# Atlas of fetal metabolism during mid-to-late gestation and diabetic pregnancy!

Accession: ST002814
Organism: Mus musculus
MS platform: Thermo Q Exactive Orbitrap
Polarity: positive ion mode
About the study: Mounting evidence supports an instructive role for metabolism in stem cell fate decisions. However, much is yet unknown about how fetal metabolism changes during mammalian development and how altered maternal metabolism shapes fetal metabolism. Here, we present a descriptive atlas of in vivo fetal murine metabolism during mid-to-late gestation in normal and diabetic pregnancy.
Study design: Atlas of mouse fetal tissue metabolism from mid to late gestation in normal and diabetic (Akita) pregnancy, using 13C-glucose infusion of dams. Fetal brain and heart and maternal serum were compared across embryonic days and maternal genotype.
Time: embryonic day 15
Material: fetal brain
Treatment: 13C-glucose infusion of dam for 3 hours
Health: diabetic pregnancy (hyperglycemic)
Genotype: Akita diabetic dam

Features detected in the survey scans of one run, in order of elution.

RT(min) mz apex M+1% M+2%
22.11 174.000 2.9e4 - -
22.11 174.013 7.8e3 - -
22.11 219.970 7.6e3 - -
22.11 143.070 6.3e3 - -
22.11 110.060 3.7e3 - -
22.17 139.029 1.2e4 - -
22.17 118.050 5.5e3 - -
22.17 118.100 4.8e3 - -
22.17 100.039 4.6e3 - -
22.17 396.909 4.6e3 - -
22.23 182.023 5.9e4 - -
22.23 203.993 1.2e4 - -
22.23 337.939 1.2e4 - -
22.23 259.961 7.4e3 - -
22.23 180.086 6.8e3 - -
22.23 375.923 5.8e3 - -
22.23 224.940 5.1e3 - -
22.28 165.067 1.7e4 - -
22.28 173.128 1.2e4 - -
22.28 164.091 7.9e3 - -
22.28 125.019 6.0e3 - -
22.28 191.027 5.6e3 - -
22.28 99.055 4.9e3 - -
22.28 268.102 4.3e3 - -
22.34 212.130 4.6e4 - -
22.34 173.016 2.7e4 - -
22.34 269.003 1.3e4 - -
22.34 88.058 6.2e3 - -
22.34 164.024 5.0e3 - -
22.34 129.065 4.8e3 - -
22.40 233.966 1.6e4 - -
22.40 217.949 7.1e3 - -
22.40 277.972 6.4e3 - -
22.40 82.014 6.2e3 - -
22.40 267.975 5.7e3 - -
22.40 304.953 5.5e3 - -
22.40 84.045 5.5e3 - -
22.40 270.180 5.3e3 - -
22.40 214.938 4.3e3 - -
22.40 127.075 4.1e3 - -
